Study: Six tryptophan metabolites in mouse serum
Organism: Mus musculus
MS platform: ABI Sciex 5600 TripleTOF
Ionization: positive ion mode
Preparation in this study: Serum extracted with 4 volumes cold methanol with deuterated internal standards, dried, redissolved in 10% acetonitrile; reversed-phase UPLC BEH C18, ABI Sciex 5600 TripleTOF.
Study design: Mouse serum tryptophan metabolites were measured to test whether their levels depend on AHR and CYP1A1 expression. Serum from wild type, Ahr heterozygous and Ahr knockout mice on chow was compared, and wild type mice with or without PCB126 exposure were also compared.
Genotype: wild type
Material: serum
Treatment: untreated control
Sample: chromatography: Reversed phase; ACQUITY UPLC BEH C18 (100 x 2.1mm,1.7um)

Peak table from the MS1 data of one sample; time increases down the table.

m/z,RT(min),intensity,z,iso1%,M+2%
289.9735,1.82,3.5e3,-,-,-
141.0157,1.82,3.4e3,-,-,-
275.0086,1.82,3.2e3,-,-,-
372.9778,1.82,2.3e3,-,-,-
86.0962,2.26,1.5e4,1,7,-
132.1018,2.30,4.1e4,-,-,-
291.0707,2.34,4.2e3,1,17,-
133.1049,2.42,3.0e3,-,-,-
160.0758,2.62,1.3e4,1,10,5
218.1392,2.65,3.2e4,1,14,-
294.1558,2.69,1.3e4,1,13,-
276.1454,2.69,6.7e3,-,-,-
339.1583,2.69,2.6e3,-,-,-
469.1087,2.69,2.3e3,-,-,-
245.1505,2.85,9.7e3,1,14,-
209.0925,2.89,2.5e3,-,-,-
279.1020,2.93,1.2e4,1,14,-
311.1253,2.97,1.7e4,-,-,-
247.1296,2.97,7.5e3,-,-,-
166.0863,3.05,1.2e5,1,12,1
120.0803,3.05,9.7e4,1,11,-
103.0541,3.05,5.3e3,-,-,-
188.0686,3.05,4.3e3,-,-,-
131.0491,3.05,4.2e3,-,-,-
149.0600,3.05,2.9e3,-,-,-
127.0727,3.37,2.3e3,-,-,-
262.0872,3.41,7.0e3,-,-,-
293.1284,3.41,3.0e3,-,-,-
205.0162,3.41,2.9e3,-,-,-
87.0802,3.41,2.5e3,-,-,-
334.1350,3.57,4.3e3,-,-,-
279.1350,3.64,5.6e3,-,-,-
217.1050,3.64,4.5e3,-,-,-
232.1551,3.76,7.7e4,1,13,-
188.0710,3.92,2.4e5,1,15,-
205.0982,3.92,1.6e5,-,-,-
159.0920,3.92,9.2e3,-,-,-
146.0602,3.92,9.0e3,-,-,-
144.0808,3.92,5.7e3,-,-,-
132.0807,3.92,4.9e3,-,-,-
261.1358,4.24,5.7e3,-,-,-
195.0813,4.32,1.4e4,-,-,-
227.0897,4.40,1.3e4,1,12,-
169.0858,4.40,3.7e3,-,-,-
151.0754,4.40,2.6e3,-,-,-
195.0631,4.48,5.0e3,-,-,-
305.1586,4.67,2.7e3,-,-,-
338.0889,4.75,1.0e4,1,18,-
316.2136,4.87,2.9e4,-,-,-
246.1713,4.87,6.1e3,1,15,-
183.0634,4.87,3.2e3,-,-,-
202.0483,4.91,4.8e3,1,15,-
105.0336,4.95,3.6e3,-,-,-
209.0790,5.23,2.1e4,1,11,-
340.1044,5.23,6.7e3,-,-,-
169.0861,5.23,4.8e3,-,-,-
151.0758,5.23,3.1e3,-,-,-
123.0802,5.23,3.0e3,-,-,-
227.0896,5.31,4.9e3,1,13,-
187.0971,5.31,3.2e3,-,-,-
289.1399,5.31,2.8e3,-,-,-
227.0898,5.51,2.5e3,-,-,-
497.1356,5.55,9.0e3,1,27,-
519.1170,5.55,5.4e3,-,-,-
194.0815,5.55,3.7e3,-,-,-
209.0790,5.62,2.0e4,-,-,-
123.0802,5.62,2.7e3,-,-,-
662.8118,5.70,2.6e3,-,-,-
285.1322,5.74,1.3e4,1,17,-
820.8710,5.78,3.4e5,2,94,-
547.9183,5.78,2.0e5,3,65,-
547.5839,5.78,9.2e4,-,-,-
831.8630,5.78,3.4e4,2,87,-
554.9104,5.78,2.4e4,3,121,-
565.2215,5.78,1.6e4,3,157,-
560.2331,5.78,1.1e4,-,-,-
245.1376,5.98,5.0e3,1,17,-
197.0790,6.10,7.5e3,1,10,-
241.1061,6.10,7.3e3,-,-,-
157.0857,6.10,3.7e3,-,-,-
269.0360,6.10,2.6e3,-,-,-
241.1056,6.34,8.2e3,1,14,-
201.1128,6.34,6.6e3,1,11,-
447.0953,6.34,3.2e3,1,22,-
260.1869,6.42,2.2e4,-,-,-
206.0815,6.50,3.4e3,-,-,-
241.1057,6.54,3.4e3,-,-,-
201.1124,6.54,2.4e3,-,-,-
314.1575,6.61,3.9e3,-,-,-
196.0948,6.61,2.4e3,-,-,-
241.1057,6.77,2.3e4,1,11,-
313.0626,6.77,3.1e3,-,-,-
219.1235,6.77,2.3e3,-,-,-
330.1934,6.89,2.5e3,-,-,-
299.1477,6.93,2.7e3,-,-,-
195.1001,6.93,2.6e3,-,-,-
131.0494,7.17,2.5e3,-,-,-
54.0085,7.41,9.2e3,-,-,-
284.0576,7.45,1.2e4,1,7,-
430.1306,7.49,8.1e4,-,-,-
171.1017,7.49,7.2e4,1,9,-
211.0946,7.49,6.8e4,1,10,-
431.1375,7.49,4.2e4,-,-,-
125.0959,7.49,3.2e4,-,-,-
399.1888,7.49,3.1e4,-,-,-
415.1660,7.49,2.3e4,-,-,-
283.0517,7.49,9.5e3,-,-,-
233.0770,7.49,9.3e3,-,-,-
189.1128,7.49,5.4e3,-,-,-
153.0914,7.49,5.0e3,-,-,-
143.1069,7.49,4.9e3,-,-,-
135.0804,7.49,3.1e3,-,-,-
107.0854,7.49,2.6e3,-,-,-
239.1398,7.53,4.8e3,-,-,-
215.1282,7.56,9.7e3,1,12,-
313.1633,7.60,1.2e4,1,18,-
273.1697,7.60,3.7e3,1,13,4
255.1214,7.68,1.6e4,1,14,-
233.1389,7.68,3.3e3,1,13,-
185.1153,7.68,2.3e3,-,-,-
327.0783,7.68,2.2e3,1,29,-
977.2470,7.96,1.0e4,-,-,-
977.4971,8.00,1.1e4,-,-,-
976.9964,8.00,4.8e3,1,90,-
982.9916,8.00,3.9e3,-,-,-
435.1311,8.44,9.9e3,-,-,-
457.1133,8.44,4.1e3,-,-,-
158.9616,8.67,2.4e3,-,-,-
247.1550,8.71,5.0e3,-,-,-
269.1368,8.75,2.1e4,1,14,-
229.1442,8.75,1.1e4,1,14,3
225.1104,8.75,7.4e3,1,17,-
185.1176,8.75,7.2e3,-,-,-
297.0669,8.75,4.8e3,-,-,-
130.0651,8.75,4.1e3,-,-,-
139.1114,8.75,3.2e3,1,11,-
298.0734,8.75,2.4e3,1,21,87
462.2696,9.11,2.4e3,1,27,-
516.3017,9.15,1.3e4,-,-,-
538.2825,9.15,7.5e3,1,31,12
480.2806,9.35,1.1e4,1,32,10
498.2912,9.35,6.4e3,1,29,9
854.1008,9.35,4.2e3,-,-,-
853.9759,9.35,4.1e3,-,-,-
854.2263,9.35,3.4e3,-,-,-
759.3128,9.35,3.4e3,-,-,-
975.8291,9.35,3.1e3,-,-,-
975.9721,9.35,3.0e3,-,-,-
759.0892,9.35,2.6e3,3,99,-
853.8509,9.39,3.3e3,2,67,-
759.2013,9.39,3.2e3,-,-,-
514.2864,9.66,2.0e4,1,29,9
536.2683,9.66,6.7e3,1,31,13
496.2757,9.66,5.5e3,1,28,11
558.2514,9.66,2.2e3,-,-,-
199.1333,9.90,1.2e4,-,-,-
239.1263,9.90,9.4e3,-,-,-
311.0831,9.90,6.1e3,-,-,-
312.0891,9.90,3.1e3,-,-,-
153.1272,9.90,3.0e3,-,-,-
213.1103,10.10,1.3e4,1,10,-
846.1602,10.10,3.3e3,-,-,-
930.2759,10.14,1.2e4,-,-,-
930.3765,10.14,1.1e4,-,-,-
930.1756,10.14,1.1e4,-,-,-
930.4766,10.14,9.3e3,-,-,-
845.8896,10.14,7.2e3,-,-,-
845.7969,10.14,6.7e3,-,-,-
930.0755,10.14,6.4e3,2,130,-
845.9804,10.14,5.8e3,-,-,-
930.6769,10.14,5.7e3,-,-,-
845.7058,10.14,4.5e3,-,-,-
846.0705,10.14,4.4e3,-,-,-
930.7769,10.14,4.0e3,1,14,-
845.6125,10.14,3.2e3,-,-,-
845.5243,10.14,2.8e3,-,-,-
929.9743,10.14,2.7e3,1,50,39
211.1333,10.22,4.0e3,-,-,-
246.2439,10.22,3.3e3,-,-,-
233.1157,10.22,3.3e3,-,-,-
873.5360,10.38,7.7e3,-,-,-
873.6366,10.38,6.8e3,-,-,-
873.7358,10.38,5.4e3,-,-,-
873.9391,10.38,3.1e3,-,-,-
873.2320,10.38,2.9e3,-,-,-
974.5888,10.38,2.8e3,1,67,101
972.0341,10.38,2.7e3,3,125,-
972.2622,10.38,2.7e3,3,136,-
974.6982,10.38,2.6e3,1,61,105
875.6353,10.38,2.6e3,1,15,-
875.7324,10.38,2.4e3,-,-,-
988.3751,10.38,2.3e3,-,-,-
974.8112,10.38,2.3e3,3,104,-
970.2581,10.42,3.4e4,-,-,-
970.3699,10.42,3.3e4,-,-,-
970.5923,10.42,2.5e4,-,-,-
970.7046,10.42,2.4e4,-,-,-
970.1482,10.42,1.5e4,3,189,-
970.9274,10.42,1.5e4,1,12,45
971.0382,10.42,8.8e3,1,28,63
873.4351,10.42,7.1e3,-,-,-
873.3344,10.42,5.1e3,2,84,-
956.2527,10.42,4.1e3,-,-,-
969.9249,10.42,3.8e3,-,-,-
970.0383,10.42,3.6e3,-,-,-
956.0320,10.42,2.8e3,-,-,-
383.1692,10.42,2.7e3,-,-,-
266.1732,10.42,2.7e3,-,-,-
974.9211,10.42,2.2e3,3,119,-
975.0342,10.42,2.2e3,3,105,-
948.1391,10.46,7.2e3,3,132,-
948.2482,10.49,9.8e3,-,-,-
948.5853,10.49,6.9e3,-,-,-
948.0280,10.49,3.9e3,3,250,-
968.4799,10.57,1.7e4,-,-,-
968.5910,10.57,1.7e4,1,4,-
968.9244,10.57,1.1e4,-,-,-
968.3696,10.57,9.9e3,3,112,-
968.8143,10.57,9.8e3,-,-,-
871.8340,10.57,6.0e3,-,-,-
871.9340,10.57,4.8e3,-,-,-
871.7326,10.57,4.6e3,-,-,-
969.1479,10.57,4.2e3,-,-,-
872.0356,10.57,3.8e3,-,-,-
971.2582,10.57,3.6e3,-,-,-
968.1456,10.57,3.3e3,-,-,-
871.6329,10.57,3.1e3,2,72,-
971.3692,10.57,2.6e3,-,-,-
968.2573,10.61,3.8e3,1,64,-
383.1696,10.65,4.5e3,-,-,-
480.2800,10.69,2.5e4,1,33,9
560.2646,10.69,9.5e3,1,32,14
462.2692,10.73,3.7e4,1,32,9
498.2902,10.73,2.1e4,1,38,10
538.2822,10.73,2.0e4,1,38,-
516.3013,10.73,1.5e4,1,35,-
297.1688,10.73,5.6e3,-,-,-
533.3282,10.73,5.2e3,1,31,-
569.2132,10.73,5.0e3,-,-,-
554.2485,10.73,4.1e3,1,32,-
570.2183,10.73,4.1e3,1,28,32
982.0395,10.85,1.4e4,-,-,-
981.9284,10.85,1.2e4,3,132,-
982.3722,10.85,1.1e4,-,-,-
981.8175,10.85,7.2e3,3,233,-
982.7079,10.85,3.3e3,-,-,-
277.1899,10.97,3.1e3,-,-,-
373.2755,11.09,7.5e3,1,25,-
355.2650,11.09,3.7e3,-,-,-
397.1846,11.21,3.7e3,1,17,-
896.5118,11.37,2.5e3,-,-,-
915.5920,11.45,2.4e3,-,-,-
391.2855,11.52,2.5e3,-,-,-
397.1848,11.56,3.5e3,-,-,-
237.1493,11.64,3.4e3,-,-,-
277.1418,11.64,3.1e3,-,-,-
250.1789,11.68,8.3e3,1,15,-
228.1969,11.68,6.1e3,1,14,-
411.2004,12.00,2.8e4,-,-,-
389.2185,12.00,1.9e4,-,-,-
406.2461,12.00,3.7e3,-,-,-
371.2088,12.00,2.8e3,-,-,-
274.2750,12.04,4.3e4,-,-,-
512.3383,12.12,4.7e3,-,-,-
290.2700,12.16,5.0e3,-,-,-
309.1321,12.24,1.4e4,1,15,3
302.2159,12.28,4.8e3,-,-,-
353.1588,12.28,3.3e3,1,19,8
425.2164,12.32,4.1e4,1,22,-
403.2344,12.32,2.7e4,1,32,-
385.2236,12.32,8.0e3,-,-,-
397.1849,12.32,6.1e3,1,19,-
420.2606,12.32,6.0e3,-,-,-
456.1458,12.32,3.3e3,-,-,-
373.2755,12.36,8.6e3,1,32,-
355.2648,12.36,7.3e3,-,-,-
441.2104,12.36,3.9e3,1,19,-
436.2559,12.36,2.8e3,-,-,-
344.2810,12.47,6.7e3,-,-,-
355.2126,12.51,2.5e3,-,-,-
471.3490,12.59,7.8e3,1,31,7
453.3382,12.59,3.8e3,1,40,7
352.2271,12.59,3.1e3,-,-,-
417.2487,12.63,1.7e4,1,25,-
367.2109,12.71,3.9e3,-,-,-
345.2282,12.71,2.5e3,-,-,-
370.2972,12.75,1.4e4,1,28,-
393.2875,12.75,1.0e4,1,30,-
346.1692,12.75,3.6e3,1,26,-
377.2639,12.75,2.9e3,-,-,-
437.1956,12.79,2.7e4,-,-,-
415.2130,12.79,2.0e4,-,-,-
302.3068,12.79,9.1e3,-,-,-
339.2154,12.83,4.8e3,-,-,-
241.1414,12.87,3.5e3,-,-,-
408.3098,12.87,2.7e3,1,34,-
431.2659,12.91,1.2e4,-,-,-
469.3334,12.95,8.1e3,1,38,-
487.3431,12.95,2.7e3,-,-,-
350.2556,12.95,2.4e3,-,-,-
372.3127,13.03,3.3e4,-,-,-
211.1333,13.03,4.1e3,-,-,-
366.2418,13.03,2.6e3,-,-,-
415.2129,13.11,3.0e5,1,26,5
437.1953,13.11,1.7e5,1,26,5
432.2401,13.11,5.5e4,1,28,-
460.2715,13.11,2.6e4,1,30,6
851.4021,13.11,1.7e4,1,58,-
453.1694,13.11,9.7e3,1,30,-
281.1388,13.11,4.9e3,-,-,-
673.5313,13.11,2.2e3,1,40,-
337.2356,13.15,4.3e3,-,-,-
705.5582,13.15,3.3e3,1,52,-
588.3694,13.15,2.6e3,-,-,-
279.2321,13.15,2.3e3,-,-,-
195.1018,13.19,3.0e3,-,-,-
516.3094,13.23,3.4e3,-,-,-
448.3438,13.27,1.2e4,-,-,-
492.3107,13.27,6.2e3,-,-,-
331.2645,13.27,3.9e3,1,37,-
424.3441,13.31,2.8e4,-,-,-
369.3535,13.35,1.1e5,-,-,-
806.5711,13.35,2.6e4,1,43,-
307.2644,13.35,1.3e4,1,22,-
738.5104,13.35,2.2e3,1,64,-
449.3258,13.35,2.2e3,-,-,-
400.3439,13.43,9.0e4,1,30,-
380.2578,13.43,7.1e4,1,22,-
357.2798,13.43,5.4e3,-,-,-
524.3726,13.43,4.7e3,-,-,-
826.5397,13.43,3.0e3,1,54,-
490.2927,13.46,1.7e4,-,-,-
445.3693,13.46,3.6e3,-,-,-
468.3107,13.50,1.7e5,1,27,-
500.2796,13.50,1.5e5,1,34,-
476.2795,13.50,1.2e4,-,-,-
522.2617,13.50,9.6e3,1,36,-
542.3260,13.54,8.6e5,1,32,-
564.3090,13.54,9.7e4,1,35,-
566.3246,13.54,2.8e4,1,34,-
290.6402,13.54,5.6e3,-,-,-
820.4623,13.54,2.2e3,-,-,-
518.3264,13.58,2.4e5,1,31,-
540.3079,13.58,3.5e4,1,27,-
382.2734,13.58,2.8e4,-,-,-
506.3255,13.58,9.9e3,1,38,-
774.5665,13.58,7.2e3,1,54,-
530.3232,13.58,6.8e3,-,-,-
808.5806,13.58,6.3e3,-,-,-
525.2970,13.58,5.9e3,-,-,-
726.4231,13.58,5.2e3,-,-,-
952.5451,13.58,5.2e3,1,65,22
703.5755,13.58,4.3e3,-,-,-
525.3753,13.58,3.9e3,-,-,-
829.5549,13.58,3.8e3,-,-,-
430.8893,13.58,3.6e3,-,-,-
480.3065,13.58,3.3e3,-,-,-
453.3081,13.58,3.3e3,-,-,-
818.5845,13.58,2.7e3,-,-,-
436.2544,13.58,2.6e3,-,-,-
454.2987,13.58,2.4e3,-,-,-
764.5583,13.58,2.3e3,-,-,-
493.3145,13.58,2.3e3,-,-,-
446.3757,13.58,2.2e3,-,-,-
756.5574,13.62,2.0e5,1,47,12
804.5578,13.62,3.7e4,1,50,-
370.3567,13.62,3.4e4,1,16,-
790.5633,13.62,2.3e4,1,57,22
830.5718,13.62,8.0e3,1,71,37
781.5588,13.62,6.3e3,-,-,-
812.5428,13.62,4.6e3,1,48,-
828.5527,13.62,3.8e3,-,-,-
522.3524,13.62,3.8e3,-,-,-
967.5280,13.62,2.9e3,-,-,-
870.5489,13.62,2.7e3,1,48,-
512.3372,13.66,8.8e4,1,27,-
778.5405,13.66,2.1e4,-,-,-
452.2792,13.66,1.4e4,-,-,-
534.3191,13.66,9.7e3,-,-,-
494.3261,13.70,1.0e6,1,22,5
516.3085,13.70,9.7e4,1,24,-
822.5578,13.70,4.7e3,1,54,-
580.3610,13.70,4.5e3,-,-,-
476.3153,13.70,3.7e3,-,-,-
966.5246,13.70,2.3e3,-,-,-
652.3850,13.70,2.3e3,-,-,-
385.2760,13.74,1.3e4,-,-,-
357.2814,13.74,6.3e3,-,-,-
772.5522,13.74,6.2e3,1,46,-
361.2760,13.74,3.9e3,-,-,-
690.4031,13.74,3.5e3,-,-,-
916.5213,13.74,3.1e3,-,-,-
780.4306,13.74,2.9e3,-,-,-
838.5648,13.74,2.7e3,-,-,-
900.5226,13.74,2.6e3,-,-,-
636.3896,13.78,6.0e3,-,-,-
782.5651,13.78,3.0e3,-,-,-
855.5750,13.78,3.0e3,-,-,-
548.2779,13.82,3.2e4,1,33,-
650.4072,13.82,4.0e3,-,-,-
